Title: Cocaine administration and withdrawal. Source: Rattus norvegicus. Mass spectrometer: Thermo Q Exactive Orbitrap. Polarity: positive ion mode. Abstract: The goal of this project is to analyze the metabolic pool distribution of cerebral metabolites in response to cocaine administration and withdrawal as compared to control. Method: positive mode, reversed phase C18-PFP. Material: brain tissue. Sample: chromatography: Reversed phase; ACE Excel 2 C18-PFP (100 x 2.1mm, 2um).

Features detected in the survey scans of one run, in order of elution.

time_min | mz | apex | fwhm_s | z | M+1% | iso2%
3.10 | 980.8 | 1.7e5 | 3 | - | - | -
3.11 | 760.8 | 1.5e5 | 5 | - | - | -
3.11 | 279.3 | 1.6e5 | 2 | - | - | -
3.12 | 761.5 | 1.6e6 | 2 | - | - | -
3.12 | 609.4 | 8.4e5 | 2 | - | - | -
3.12 | 813.6 | 7.7e5 | 2 | 1 | 9 | 5
3.12 | 651.0 | 2.3e5 | 2 | - | - | -
3.13 | 586.4 | 1.8e5 | 3 | 1 | 14 | -
3.13 | 976.2 | 1.8e5 | 2 | - | - | -
3.13 | 732.6 | 4.0e5 | 3 | 1 | 12 | -
3.13 | 586.0 | 1.6e5 | 3 | - | - | -
3.15 | 267.1 | 9.7e5 | 2 | 1 | 16 | 8
3.15 | 139.2 | 5.4e5 | 2 | 1 | 11 | -
3.15 | 376.1 | 2.6e5 | 3 | 1 | 21 | -
3.15 | 234.0 | 3.9e6 | 2 | 1 | 12 | 2
3.15 | 217.1 | 1.9e6 | 2 | 1 | 14 | 2
3.15 | 160.2 | 3.4e5 | 2 | 1 | 17 | -
3.15 | 811.1 | 2.1e5 | 2 | - | - | -
3.15 | 239.1 | 1.9e5 | 2 | 1 | 22 | -
3.15 | 823.7 | 1.8e5 | 1 | 1 | 53 | -
3.16 | 758.0 | 1.0e6 | 3 | - | - | -
3.16 | 606.5 | 5.8e5 | 3 | 1 | 9 | -
3.16 | 795.6 | 1.7e5 | 2 | 1 | 35 | -
3.16 | 662.3 | 1.7e5 | 3 | 1 | 37 | -
3.16 | 684.3 | 1.5e5 | 3 | - | - | -
3.16 | 662.6 | 1.5e5 | 3 | - | - | -
3.17 | 757.3 | 3.0e5 | 1 | - | - | -
3.17 | 752.0 | 1.9e5 | 2 | 1 | 49 | 16
3.18 | 716.3 | 2.3e5 | 4 | - | - | -
3.19 | 720.3 | 1.5e5 | 2 | - | - | -
3.20 | 769.4 | 1.5e5 | 2 | - | - | -
3.21 | 520.3 | 3.8e5 | 2 | 1 | 25 | 6
3.21 | 307.3 | 2.0e5 | 2 | 1 | 27 | -
3.22 | 721.9 | 3.6e5 | 3 | 1 | 13 | 7
3.22 | 601.7 | 1.8e5 | 2 | - | - | -
3.23 | 902.0 | 2.7e5 | 3 | - | - | -
3.23 | 588.1 | 1.8e5 | 3 | - | - | -
3.23 | 236.0 | 2.3e5 | 2 | 1 | 15 | -
3.25 | 719.0 | 3.2e5 | 2 | - | - | -
3.25 | 898.6 | 4.0e5 | 2 | - | - | -
3.25 | 719.3 | 3.8e5 | 2 | - | - | -
3.31 | 564.3 | 2.8e5 | 2 | 1 | 34 | 8
3.35 | 151.2 | 1.5e6 | 2 | 1 | 16 | 6
3.40 | 608.3 | 2.1e5 | 2 | 1 | 35 | 13
3.40 | 313.3 | 1.6e5 | 2 | - | - | -
3.40 | 760.1 | 2.1e5 | 2 | 1 | 29 | 16
3.41 | 817.2 | 1.5e5 | 2 | 1 | 65 | -
3.43 | 247.1 | 1.8e5 | 2 | 1 | 23 | -
3.45 | 453.4 | 4.4e5 | 2 | 1 | 26 | 6
3.45 | 470.0 | 3.9e5 | 2 | 1 | 29 | -
3.45 | 475.5 | 1.8e5 | 2 | 1 | 25 | 10
3.45 | 871.2 | 5.9e5 | 3 | - | - | -
3.46 | 697.3 | 4.8e5 | 2 | 1 | 9 | -
3.47 | 335.3 | 2.4e5 | 2 | 1 | 7 | -
3.50 | 181.2 | 9.2e6 | 3 | - | - | -
3.50 | 199.0 | 3.1e6 | 2 | 1 | 15 | -
3.50 | 182.2 | 2.4e6 | 2 | 1 | 16 | -
3.50 | 203.1 | 9.5e5 | 2 | - | - | -
3.50 | 360.7 | 5.6e5 | 2 | - | - | -
3.50 | 382.9 | 3.0e5 | 2 | - | - | -
3.50 | 167.2 | 2.8e5 | 3 | - | - | -
3.50 | 204.1 | 2.5e5 | 2 | - | - | -
3.50 | 361.8 | 2.5e5 | 2 | 1 | 29 | -
3.50 | 596.9 | 1.8e5 | 2 | - | - | -
3.50 | 708.6 | 1.8e5 | 3 | - | - | -
3.50 | 383.9 | 1.6e5 | 2 | 1 | 28 | -
3.51 | 198.0 | 1.0e7 | 3 | - | - | -
3.51 | 180.2 | 1.8e6 | 2 | - | - | -
3.51 | 135.2 | 5.1e5 | 3 | - | - | -
3.51 | 377.5 | 4.4e5 | 2 | - | - | -
3.51 | 151.2 | 3.3e5 | 3 | - | - | -
3.51 | 850.1 | 3.2e5 | 4 | 1 | 19 | -
3.51 | 594.9 | 2.8e5 | 3 | 1 | 60 | -
3.51 | 378.7 | 2.6e5 | 2 | 1 | 33 | -
3.51 | 359.6 | 1.9e5 | 2 | - | - | -
3.51 | 767.3 | 1.9e5 | 2 | - | - | -
3.51 | 738.0 | 1.6e5 | 3 | - | - | -
3.51 | 594.0 | 1.5e5 | 2 | - | - | -
3.52 | 196.4 | 2.9e5 | 2 | - | - | -
3.55 | 357.3 | 3.5e5 | 2 | - | - | -
3.60 | 764.8 | 3.8e5 | 4 | 1 | 24 | -
3.62 | 379.4 | 3.7e5 | 2 | 1 | 7 | 8
3.62 | 829.0 | 8.9e5 | 2 | 1 | 8 | 4
3.63 | 832.1 | 1.5e5 | 3 | - | - | -
3.63 | 690.8 | 1.5e5 | 2 | - | - | -
3.64 | 861.3 | 2.3e5 | 2 | 1 | 16 | -
3.68 | 401.3 | 3.3e5 | 2 | 1 | 8 | -
3.72 | 280.3 | 2.7e5 | 2 | 1 | 29 | 10
3.74 | 150.2 | 6.1e6 | 2 | - | - | -
3.74 | 151.2 | 1.5e6 | 2 | 1 | 12 | -
3.74 | 299.0 | 6.1e5 | 2 | - | - | -
3.74 | 167.0 | 4.2e5 | 2 | - | - | -
3.74 | 182.0 | 3.7e5 | 2 | - | - | -
3.74 | 300.0 | 2.9e5 | 2 | 1 | 32 | -
3.74 | 423.4 | 2.9e5 | 2 | 1 | 8 | -
3.74 | 149.3 | 3.5e5 | 2 | - | - | -
3.74 | 298.2 | 2.1e5 | 2 | - | - | -
3.76 | 378.0 | 1.7e5 | 2 | 1 | 38 | 17
3.76 | 377.1 | 1.5e5 | 2 | - | - | -
3.76 | 180.1 | 7.4e5 | 3 | - | - | -
3.76 | 163.1 | 2.3e5 | 3 | - | - | -
3.78 | 901.2 | 5.0e5 | 2 | - | - | -
3.78 | 772.4 | 2.1e5 | 2 | 1 | 48 | -
3.79 | 445.4 | 3.7e5 | 2 | - | - | -
3.80 | 852.5 | 2.0e5 | 3 | - | - | -
3.82 | 243.1 | 4.3e5 | 2 | 1 | 17 | 5
3.83 | 171.2 | 2.0e6 | 2 | 1 | 10 | -
3.83 | 341.0 | 1.5e5 | 2 | 1 | 28 | 13
3.84 | 930.2 | 5.2e5 | 3 | - | - | -
3.85 | 467.4 | 3.1e5 | 2 | 1 | 43 | -
3.85 | 744.3 | 1.6e5 | 3 | 1 | 34 | -
3.87 | 455.4 | 1.9e5 | 2 | 1 | 30 | -
3.89 | 489.5 | 3.1e5 | 2 | 1 | 14 | 9
3.89 | 319.0 | 5.9e5 | 2 | - | - | -
3.89 | 301.2 | 5.4e5 | 2 | - | - | -
3.89 | 603.0 | 5.0e5 | 2 | - | - | -
3.89 | 603.9 | 4.7e5 | 2 | 1 | 43 | 16
3.89 | 302.2 | 3.4e5 | 2 | - | - | -
3.89 | 320.0 | 2.8e5 | 2 | - | - | -
3.89 | 602.1 | 2.0e5 | 2 | - | - | -
3.89 | 300.3 | 1.9e5 | 2 | - | - | -
3.89 | 624.9 | 1.5e5 | 1 | - | - | -
3.89 | 626.0 | 1.5e5 | 2 | 1 | 61 | -
3.90 | 318.2 | 1.5e5 | 2 | - | - | -
3.91 | 196.1 | 2.9e5 | 2 | - | - | -
3.92 | 96.0 | 1.7e5 | 7 | - | - | -
3.93 | 511.4 | 3.4e5 | 2 | 1 | 14 | -
3.95 | 306.2 | 1.7e5 | 2 | 1 | 20 | -
3.96 | 913.0 | 1.6e5 | 3 | 1 | 42 | -
3.97 | 533.5 | 3.3e5 | 2 | 1 | 15 | -
3.97 | 904.5 | 1.9e5 | 2 | 1 | 60 | -
3.99 | 220.0 | 1.7e5 | 2 | - | - | -
4.01 | 555.5 | 3.4e5 | 2 | 1 | 17 | -
4.03 | 366.3 | 2.6e6 | 2 | 1 | 23 | 3
4.05 | 577.5 | 2.1e5 | 2 | 1 | 15 | -
4.05 | 768.3 | 1.6e5 | 2 | 1 | 26 | -
4.08 | 599.4 | 2.0e5 | 2 | - | - | -
4.11 | 992.4 | 2.2e5 | 3 | - | - | -
4.12 | 992.0 | 1.8e5 | 4 | 1 | 47 | -
4.13 | 139.2 | 1.9e6 | 3 | 1 | 10 | -
4.13 | 212.0 | 6.6e5 | 2 | 1 | 25 | 5
4.13 | 195.2 | 2.6e5 | 2 | - | - | -
4.15 | 846.1 | 1.6e5 | 2 | - | - | -
4.15 | 435.2 | 1.6e5 | 2 | 1 | 16 | 15
4.17 | 449.8 | 2.0e5 | 2 | - | - | -
4.18 | 426.3 | 1.8e5 | 3 | 1 | 31 | 7
4.20 | 96.8 | 1.0e6 | 17 | - | - | -
4.20 | 464.5 | 2.6e5 | 2 | - | - | -
4.22 | 933.7 | 2.1e5 | 4 | - | - | -
4.22 | 96.1 | 1.5e5 | 5 | - | - | -
4.23 | 479.3 | 2.4e5 | 2 | 1 | 10 | -
4.23 | 939.2 | 2.2e5 | 2 | - | - | -
4.25 | 493.9 | 3.0e5 | 2 | - | - | -
4.26 | 999.6 | 1.5e5 | 2 | - | - | -
4.28 | 508.6 | 3.0e5 | 2 | - | - | -
4.30 | 523.3 | 2.2e5 | 2 | 1 | 14 | 17
4.30 | 987.4 | 1.6e5 | 3 | - | - | -
4.31 | 977.8 | 1.1e6 | 2 | 1 | 16 | 20
4.31 | 972.2 | 8.6e5 | 2 | - | - | -
4.31 | 966.3 | 3.7e5 | 3 | 1 | 90 | 12
4.31 | 986.8 | 1.7e5 | 3 | - | - | -
4.32 | 537.9 | 2.9e5 | 2 | - | - | -
4.32 | 161.0 | 1.9e5 | 2 | - | - | -
4.34 | 552.6 | 2.6e5 | 2 | - | - | -
4.35 | 394.3 | 1.5e5 | 2 | 1 | 34 | 9
4.36 | 567.3 | 2.8e5 | 2 | - | - | -
4.38 | 582.0 | 2.5e5 | 2 | - | - | -
4.40 | 596.6 | 2.0e5 | 2 | - | - | -
4.41 | 920.2 | 3.0e5 | 3 | 1 | 44 | -
4.41 | 454.4 | 2.4e5 | 6 | 1 | 30 | 15
4.41 | 909.0 | 1.9e5 | 3 | 1 | 26 | -
4.41 | 914.5 | 1.7e5 | 2 | 1 | 65 | 25
4.42 | 611.5 | 1.6e5 | 3 | - | - | -
4.44 | 486.3 | 1.6e5 | 7 | 1 | 43 | 12
4.45 | 982.5 | 3.2e5 | 4 | - | - | -
4.46 | 982.1 | 1.9e5 | 3 | - | - | -
4.46 | 496.1 | 1.7e5 | 3 | 1 | 38 | -
4.48 | 507.0 | 1.7e5 | 2 | 1 | 31 | 20
4.49 | 518.0 | 1.6e5 | 2 | 1 | 26 | -
4.50 | 798.1 | 3.3e5 | 2 | 1 | 19 | -
4.50 | 809.2 | 2.8e5 | 2 | 1 | 30 | -
4.50 | 865.7 | 1.9e5 | 2 | 1 | 27 | -
4.50 | 811.0 | 1.8e5 | 2 | - | - | -
4.50 | 803.3 | 1.5e5 | 3 | - | - | -
4.51 | 242.0 | 2.0e6 | 2 | 1 | 14 | 6
4.51 | 803.8 | 2.6e5 | 3 | 1 | 47 | 28
4.51 | 529.1 | 1.6e5 | 2 | 1 | 31 | 28
4.52 | 225.2 | 1.1e6 | 2 | - | - | -
4.52 | 256.6 | 3.1e5 | 2 | 1 | 16 | -
4.52 | 540.0 | 2.0e5 | 2 | 1 | 37 | -
4.52 | 839.5 | 1.8e5 | 2 | - | - | -
4.52 | 256.0 | 1.7e5 | 3 | - | - | -
4.53 | 226.1 | 1.3e6 | 2 | - | - | -
4.53 | 227.1 | 4.9e5 | 2 | 1 | 16 | -
4.53 | 209.2 | 4.2e5 | 2 | - | - | -
4.53 | 199.2 | 3.0e5 | 2 | - | - | -
4.54 | 322.3 | 2.8e5 | 2 | 1 | 20 | 7
4.54 | 551.0 | 2.1e5 | 2 | 1 | 40 | 29
4.55 | 562.1 | 2.4e5 | 2 | 1 | 35 | 12
4.56 | 573.1 | 1.6e5 | 2 | - | - | -
